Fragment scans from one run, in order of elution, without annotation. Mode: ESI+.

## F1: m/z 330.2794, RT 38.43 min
321.9139 17
313.3305 93
289.2216 19
287.0860 38
285.2737 20
272.2921 17
270.2621 100
261.0987 15
255.0539 20
254.0483 57
253.0671 83
177.0567 20
169.1595 15
113.0280 15

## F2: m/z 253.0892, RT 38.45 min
236.1720 11
235.1018 100
225.2002 16
217.2366 14
211.0469 65
207.1892 13
197.1242 6
194.9711 19
193.0123 27
179.0974 5
169.0221 5
154.8338 6
137.0214 7
123.0164 6

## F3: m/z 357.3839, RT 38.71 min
341.1650 37
340.3173 55
339.3690 100
337.3567 20
323.4010 24
321.3074 33
298.3331 25
297.3660 31
283.2502 32
265.2473 23
217.2523 21
200.2485 23
189.1695 27
155.0786 25

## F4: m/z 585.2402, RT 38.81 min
568.2184 100
567.4979 17
566.3600 4
339.9778 14
211.0874 27

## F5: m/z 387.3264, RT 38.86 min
370.3236 9
369.3775 71
342.3497 5
328.1577 5
327.2371 8
313.1066 8
219.1841 11
202.0287 12
201.0918 100
173.1402 6

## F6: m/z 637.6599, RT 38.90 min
637.6548 15
619.5683 8
581.3547 11
326.3381 100

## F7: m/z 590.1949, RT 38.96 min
573.4532 100
572.5225 48
571.5563 31
564.4286 9
543.6395 6
530.4042 10
529.5547 6
517.6175 6
506.7413 7
503.3683 7
485.4244 6
449.5416 11
435.4009 8
400.3777 8

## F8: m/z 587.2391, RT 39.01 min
570.6832 5
570.0685 100
568.7045 7
341.9850 7
211.1029 14

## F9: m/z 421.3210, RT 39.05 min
404.3812 22
403.3363 81
377.0703 13
376.3434 50
361.3043 18
295.2152 62
294.2381 17
291.2023 18
277.0893 100
276.1228 85
275.2346 47
148.9483 14
127.1441 62
85.0724 17

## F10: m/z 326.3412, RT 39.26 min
310.2293 6
309.2728 30
308.2380 33
298.3719 16
291.1384 12
280.3134 9
267.1343 16
266.2600 12
252.3065 8
251.0893 100
249.2156 6
197.1676 6
175.0205 13
129.0550 6

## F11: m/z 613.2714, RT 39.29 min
596.5052 89
595.6246 100
594.8298 40
553.9999 42
552.9675 72
528.6082 55
481.3263 34
359.3925 34
358.1693 80
357.1837 64
356.1941 65
355.3431 37
301.1440 29
195.1320 56

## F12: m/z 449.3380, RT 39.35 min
433.1259 5
432.4320 9
431.4653 100
414.2304 13
413.3897 12
405.3509 6
391.4266 13
389.2986 17
375.3647 5
365.2778 6
309.2373 5
307.2350 7
283.2772 6
279.3439 5

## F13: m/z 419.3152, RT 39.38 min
293.1398 26
289.1288 9
275.1185 100
261.0791 10
148.9437 13
127.0252 56
85.0265 17
71.0266 6

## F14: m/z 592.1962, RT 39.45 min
583.7341 20
575.4822 48
574.5415 100
573.5812 44
557.1849 10
547.4562 14
535.1274 33
532.1608 27
516.2921 13
505.3738 42
498.3229 10
448.9407 19
430.2773 12
212.9800 17

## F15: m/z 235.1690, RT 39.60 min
218.0657 13
217.1150 100
193.0294 50
189.1270 14
179.0410 42
177.0372 7
175.2204 7
165.0161 8
161.1507 13
156.9269 6
137.1278 7
135.0443 11
128.8611 7
109.0186 6

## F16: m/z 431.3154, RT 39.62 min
384.9815 6
361.0285 8
343.0173 11
323.0042 5
311.2966 5
311.2538 5
221.0648 5
210.9498 17
208.9532 43
204.8262 4
149.0234 38
128.9536 9
125.1325 15
98.9839 100

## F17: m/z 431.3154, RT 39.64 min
414.4548 20
413.3745 53
343.1676 14
322.0404 13
320.8998 100
319.9954 15
318.9470 39
307.1023 61
291.3045 17
289.2333 51
273.0880 19
210.9401 13
141.0728 36
125.0012 79

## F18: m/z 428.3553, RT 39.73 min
412.4209 17
411.3405 100
410.4117 9
393.4567 6
382.4299 21
370.9821 7
365.3455 13
358.9404 11
341.0642 36
324.3282 17
318.9529 38
316.2516 9
305.3815 8
269.2516 6

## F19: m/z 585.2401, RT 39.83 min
568.1103 100
566.7490 12
473.4737 5
339.9858 12
299.1436 4
211.0846 24

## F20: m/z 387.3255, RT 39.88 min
370.3704 51
369.4343 31
352.4337 37
329.3037 4
255.1682 5
245.2339 6
243.2212 6
219.0398 14
217.2532 9
202.2585 13
201.0841 100
187.0233 4
173.0762 11
145.1344 5

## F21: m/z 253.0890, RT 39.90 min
236.2220 16
235.1829 100
217.2104 18
211.0517 53
207.1906 9
197.1530 10
196.1443 8
195.0995 21
193.0042 37
177.0692 6
175.0360 5
168.9486 9
139.1151 5
59.0350 8

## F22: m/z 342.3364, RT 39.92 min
325.2909 100
324.3102 26
301.1678 4
300.2463 4
296.3271 12
123.1288 5

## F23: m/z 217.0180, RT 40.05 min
200.1127 8
199.0638 100
175.0012 6
173.0743 85
161.0992 9
158.0158 12
156.9870 65
155.0701 91
115.0332 6

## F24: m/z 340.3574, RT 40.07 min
322.3113 18
305.3791 5
284.3361 100
281.2946 5
266.2609 17

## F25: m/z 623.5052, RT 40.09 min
623.4971 100
606.6793 17
605.6148 39
565.4807 14
564.3213 10
500.5137 12
367.3502 12
339.2596 25
337.3716 33
313.2646 40
295.1435 12
267.1853 10
239.1551 13
184.0494 21

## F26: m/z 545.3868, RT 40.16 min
536.1376 12
529.4029 11
528.3148 23
527.4888 100
513.7431 22
509.3927 16
500.4502 10
499.6822 10
487.3288 35
485.4903 19
461.9463 10
460.0054 43
457.4706 9
429.4013 12

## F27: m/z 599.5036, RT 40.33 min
543.4910 21
313.2604 100
269.2144 9

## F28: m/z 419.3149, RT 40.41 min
293.1010 12
275.0551 100
148.9352 20
127.0587 34
85.0940 9

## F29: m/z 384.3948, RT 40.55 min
367.3326 36
366.3094 38
337.3372 5
324.2351 12
323.3919 100
284.2954 5
227.1877 6
215.1611 6
213.1627 6
175.1393 15
173.1322 7
168.8823 6
131.0904 6
103.1158 13

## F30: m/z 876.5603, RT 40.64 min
867.6813 14
859.6108 11
858.6320 19
818.5984 57
815.0032 13
792.4094 17
791.6196 100
778.8168 11
756.6475 18
691.7006 42
689.7416 14
608.4686 14
286.9806 27
283.3201 12

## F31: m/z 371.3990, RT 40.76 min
371.4028 6
268.9488 7
196.0387 5
195.0358 100
128.9537 4
116.9678 29

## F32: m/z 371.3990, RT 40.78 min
356.0621 29
355.1548 100
354.2238 19
353.2390 37
329.0033 33
325.0557 13
313.2273 9
288.7362 8
283.1330 9
259.1018 46
241.2378 16
195.0387 8
147.0802 15
129.0187 36

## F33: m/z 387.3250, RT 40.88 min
370.3300 5
369.4333 27
351.3653 5
329.0126 4
303.0008 4
255.0800 4
247.2040 4
219.0838 11
217.1611 13
202.0210 10
201.0993 100
173.0242 4

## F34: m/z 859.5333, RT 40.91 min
841.5720 18
799.7321 5
774.3470 8
740.2991 6
674.6245 7
599.5283 100
521.3127 10
503.2211 8
479.0655 6
441.3790 8
343.2433 11
313.3396 10
283.1084 11
249.0083 5

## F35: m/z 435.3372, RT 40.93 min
418.4534 32
417.3800 100
377.4260 23
322.9709 44
309.2487 23
308.2076 28
295.2061 28
294.1749 19
291.1853 26
277.1046 39
142.0945 23
141.1762 29
128.0506 20
127.1706 26

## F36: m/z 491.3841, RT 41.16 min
483.3726 20
474.5213 17
473.4399 100
455.4648 12
449.4811 8
448.7310 7
444.0530 5
434.3920 6
433.5301 9
415.2209 6
379.4556 5
333.3002 9
331.3899 7
284.9802 6

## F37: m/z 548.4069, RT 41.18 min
531.4429 14
530.4366 100
394.4294 34
376.4507 5

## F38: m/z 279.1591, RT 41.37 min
262.2219 7
261.1955 34
251.2459 6
243.2031 10
237.2428 5
233.1359 7
221.1170 6
219.1449 7
205.0571 100
204.1678 5
195.0744 4
177.1627 4
167.0273 17
149.0882 37

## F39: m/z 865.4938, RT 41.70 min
847.7113 17
527.3365 6
510.3271 14
509.2990 100
464.2879 11
463.2643 58

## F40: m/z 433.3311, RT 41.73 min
307.1913 33
293.1760 34
289.1141 100
275.0900 84
148.9880 5
141.0654 90
127.0605 71
99.0505 19
85.0737 43

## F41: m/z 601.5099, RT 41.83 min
584.5084 11
583.5521 22
541.5370 5
517.2808 5
481.4927 4
343.1660 5
315.3486 68
314.2867 100
313.2737 56
270.3044 8
269.3138 6
204.2539 4

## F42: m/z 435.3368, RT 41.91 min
417.4581 100
377.4268 44
323.0219 31
295.1935 33
291.2554 79
290.2359 94
289.0868 35
277.2394 75
276.1418 74
142.1045 69
141.0196 75
128.0406 67
127.0739 81
85.0796 57

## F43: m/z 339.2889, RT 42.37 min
321.3512 100
303.3648 16
283.2854 9
279.1758 10
265.2477 59
247.2079 32
171.1035 10
165.1544 10
163.1313 7
149.0478 15
121.0516 13
109.1142 11
95.0994 10
81.0672 11

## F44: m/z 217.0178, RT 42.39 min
200.1745 7
199.1230 100
189.2030 8
176.0056 6
174.1036 6
173.1840 67
171.1531 11
158.0260 11
157.0591 68
155.0721 93
145.1219 4
129.0924 7
111.0328 7

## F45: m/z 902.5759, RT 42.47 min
884.6617 4
817.6985 17
717.7258 6
647.3394 8
639.5479 9
485.2856 6
286.9150 100

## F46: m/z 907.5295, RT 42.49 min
648.6185 9
647.5508 100
625.5426 11
282.9808 33

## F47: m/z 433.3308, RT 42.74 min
307.1487 22
293.1281 27
289.0606 98
275.0657 100
148.9252 12
141.0128 70
126.9841 60
99.0343 16
85.0326 34

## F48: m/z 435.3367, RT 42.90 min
418.4393 19
417.4481 100
377.4138 31
322.9961 40
291.1996 72
290.1831 48
277.1480 69
276.1311 42
275.2811 24
149.9992 22
142.1740 42
141.0532 27
128.0311 44
127.0345 49

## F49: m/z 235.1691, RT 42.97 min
235.1705 97
217.1231 100
207.0919 11
193.9640 9
192.9447 59
191.2144 16
179.0965 54
177.1852 8
176.0306 12
172.1667 7
156.9976 8
135.0595 6
122.9732 8
109.0798 9

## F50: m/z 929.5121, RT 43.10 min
665.5925 7
647.2614 4
287.9477 8
286.9188 100

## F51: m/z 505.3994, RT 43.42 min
496.9829 42
489.2634 8
488.4497 14
487.4893 100
469.5586 9
463.2439 7
447.4665 19
445.3975 15
431.5112 7
421.1714 12
420.1413 6
407.4056 23
341.9281 7
239.2724 9

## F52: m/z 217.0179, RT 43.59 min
200.0546 9
199.1415 98
187.2282 5
173.0443 100
161.1441 5
159.1364 11
157.8150 6
157.0283 62
155.1487 99
130.0385 7
129.1532 4
111.0455 18

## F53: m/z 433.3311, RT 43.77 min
307.1841 12
293.1191 14
289.0717 100
275.0876 99
148.9403 23
141.0819 55
127.0394 45
99.0345 15
85.0329 28

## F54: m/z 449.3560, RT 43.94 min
432.4247 18
431.4818 58
413.3423 8
391.4820 9
329.3603 61
309.3009 100
308.2780 81
307.3098 30
291.2576 29
290.1880 35
289.1343 31
142.0857 48
141.0499 52
99.1114 11

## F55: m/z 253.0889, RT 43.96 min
236.2610 9
235.1380 100
217.1950 13
211.0370 55
207.1968 9
196.1266 9
195.0605 36
193.0672 40
177.0384 11
169.0308 16
151.0511 8
141.1611 7
129.0564 8
59.0830 11

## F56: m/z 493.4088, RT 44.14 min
476.4960 4
475.5176 15
448.3492 100

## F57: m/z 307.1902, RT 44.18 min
290.2608 7
289.1804 37
166.9655 80
148.9358 100
141.1613 27
99.0410 9
85.0452 30
71.0416 11

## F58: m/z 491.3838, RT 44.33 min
482.8083 14
475.3366 5
474.3730 9
473.5080 100
455.4831 10
445.4333 4
433.4832 5
431.4823 24
413.4057 5
407.3133 5
403.3210 6
377.2048 5
321.3542 4
123.1579 4

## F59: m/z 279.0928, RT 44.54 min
262.1399 4
261.3050 36
243.2196 8
233.2580 6
223.1991 4
221.2067 5
219.1262 4
205.0479 100
195.2179 5
167.0047 26
148.9851 35

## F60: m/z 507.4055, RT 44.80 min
490.3222 16
489.4217 100
479.4659 7
471.4608 16
464.8417 5
461.4413 8
450.0754 11
449.1897 9
447.3484 12
443.4050 7
403.4372 5
397.2670 4
361.1277 5
253.2621 6

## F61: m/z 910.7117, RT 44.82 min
893.7124 18
892.6787 60
879.6536 31
875.1672 19
853.6125 19
825.5567 16
823.5615 30
650.5674 100
649.7469 65
593.5126 19
535.8631 24
463.3452 19
443.1115 24
369.3011 16

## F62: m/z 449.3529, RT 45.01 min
449.3545 10
394.0670 4
168.0370 6
151.0276 29
150.0266 79
149.0233 100
123.1168 8
105.0630 4

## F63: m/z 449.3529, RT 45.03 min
431.4004 15
309.1923 84
308.2063 73
307.1885 19
291.1442 74
290.1747 71
289.2975 35
143.0741 17
142.0574 83
141.0531 100
100.0404 14
99.0545 23
86.0439 17
85.0430 42

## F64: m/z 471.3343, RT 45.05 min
471.3346 100
331.1786 6
330.1755 17
329.1721 8
172.0087 1
171.0053 2

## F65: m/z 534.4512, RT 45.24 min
525.5940 21
517.4361 47
516.4900 100
495.0667 13
488.3721 14
476.3241 14
474.4588 20
473.3459 11
462.8426 12
453.3987 8
447.2204 18
433.2299 13
430.3416 9
154.0913 10

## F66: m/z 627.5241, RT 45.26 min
627.5171 36
610.3989 6
609.5488 8
569.3515 5
469.4638 5
342.3249 5
341.2540 66
340.3441 100
339.3323 55
314.2579 30
270.2124 8
269.2419 5

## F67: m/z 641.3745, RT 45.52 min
624.6583 6
623.6180 10
517.5677 100
495.5883 9

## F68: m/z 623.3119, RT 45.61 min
606.2841 100
605.5748 30
604.4112 5
567.3256 4
321.9626 36
267.1827 66

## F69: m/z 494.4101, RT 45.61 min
439.2038 100
383.1375 37
309.0865 14
272.2104 14

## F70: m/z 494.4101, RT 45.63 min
477.5107 4
476.4900 10
449.3846 100
448.4533 22
439.3390 6

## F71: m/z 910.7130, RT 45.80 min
892.6415 25
874.7252 16
826.7371 13
825.3385 18
725.8085 24
700.6771 23
651.6296 36
650.5526 100
649.5596 56
648.5178 27
647.4548 18
628.4738 20
284.0516 20
282.9692 51

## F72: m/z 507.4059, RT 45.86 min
507.4131 61
490.4769 20
489.4118 100
477.4188 6
471.5332 18
463.5071 5
461.5267 6
451.4631 9
450.3960 6
448.3420 17
447.3413 17
401.3311 6
225.0133 8
223.1229 5

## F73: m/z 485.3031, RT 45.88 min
476.9504 9
468.3564 32
467.4858 100
466.5078 13
458.1958 13
441.6554 8
440.4384 8
439.4937 8
427.3685 9
426.3696 18
425.3872 9
424.2797 8
392.8492 15
279.2980 13

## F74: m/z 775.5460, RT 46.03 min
758.4647 10
757.5512 36
717.5468 8
716.5443 12
677.6994 15
603.7852 8
576.5478 47
575.7521 5
557.3580 6
469.4010 18
435.3889 7
390.0927 6
339.3146 100
184.0934 14

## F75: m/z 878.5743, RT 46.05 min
861.5626 16
860.7615 23
842.6437 13
821.5120 7
820.5757 52
819.4958 11
793.5219 47
792.6216 30
791.5786 100
724.6867 8
679.6439 8
509.3250 10
296.1715 8
287.0335 24

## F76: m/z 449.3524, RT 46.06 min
429.8959 7
384.4117 6
333.0385 6
331.7137 7
188.9404 6
151.0275 18
150.0267 92
149.0232 100

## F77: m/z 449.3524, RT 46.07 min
309.1879 27
308.1798 18
307.1885 7
291.1458 100
290.1773 100
289.1044 41
143.0517 16
142.0689 71
141.0357 85
100.1293 13
99.0530 25
86.1199 12
85.0816 28

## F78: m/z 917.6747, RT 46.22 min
471.3594 65
470.3342 100
469.3340 56
287.0095 5

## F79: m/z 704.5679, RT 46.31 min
186.0777 21
185.0769 26
184.0734 100

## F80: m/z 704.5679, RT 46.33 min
686.6707 13
186.0311 28
185.0034 34
183.9904 100

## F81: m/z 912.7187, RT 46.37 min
894.9098 87
880.7811 25
855.6094 41
852.5436 38
851.0004 31
827.4839 47
822.6680 28
793.6550 70
656.3896 27
652.6648 100
651.0851 29
649.7048 33
309.0446 28
286.9536 98

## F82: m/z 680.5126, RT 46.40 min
186.0777 13
185.0770 28
184.0734 100

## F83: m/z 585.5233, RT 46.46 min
568.3961 27
567.4945 31
529.3629 29
353.3488 16
325.1588 12
299.2095 25
287.2024 20
281.1741 31
271.2064 21
269.2310 100
225.1818 17
203.1614 38
171.0416 17
157.0501 14

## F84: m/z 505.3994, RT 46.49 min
500.0843 48
489.4342 19
488.5560 29
487.6745 100
459.4519 43
456.5083 8
421.2355 16
357.3433 15
327.2948 20
308.2353 10
277.3197 11
251.2414 11
211.0896 17
203.1505 10

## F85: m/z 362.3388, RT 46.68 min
353.9990 11
352.8749 12
345.3033 100
344.3426 97
307.1426 42
291.2537 14
275.1708 12
251.2616 8
243.1629 14
239.0647 11
233.8705 22
207.1703 12
161.0990 10
151.0552 10

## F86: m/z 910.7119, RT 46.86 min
893.6378 26
850.5520 13
824.7488 10
754.1057 11
708.4214 12
651.5782 28
650.6332 100
649.5753 24
629.5353 10
628.6018 24
627.6929 16
308.8885 10
284.0695 12
283.0020 41

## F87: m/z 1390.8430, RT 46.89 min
1362.3022 71
1266.8007 27
1231.7661 63
1137.4379 100
1124.6975 75
1098.8843 40
900.7903 32
876.5443 21
793.3073 43
706.3953 73
704.5761 55
542.3676 9
512.1203 61
363.4304 11

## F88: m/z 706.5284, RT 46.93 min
186.0776 11
185.0768 25
184.0733 100

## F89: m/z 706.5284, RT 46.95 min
633.5421 7
186.0300 13
185.0181 28
184.0028 100

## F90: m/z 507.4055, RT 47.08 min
490.4890 15
489.5311 100
462.4602 65
461.5107 17
450.1910 4
448.4942 6
447.4062 12
433.6955 5
405.4970 5
391.3667 8
253.2006 6
225.0107 7
155.0729 5

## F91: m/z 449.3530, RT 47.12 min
382.1371 5
345.0963 4
339.1728 5
280.9178 4
214.0780 5
200.9231 4
195.9075 5
190.0567 4
151.0281 28
150.0266 67
149.0233 100
142.8698 5
123.8654 5
123.1170 7

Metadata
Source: Homo sapiens
Acquired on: LTQ Orbitrap Velos
Time: 0 hours
Material: Calu-3 2B4 cells
Treatment: MERS-CoV expressing RFP infection
Method: lipidomics, positive mode
Dataset: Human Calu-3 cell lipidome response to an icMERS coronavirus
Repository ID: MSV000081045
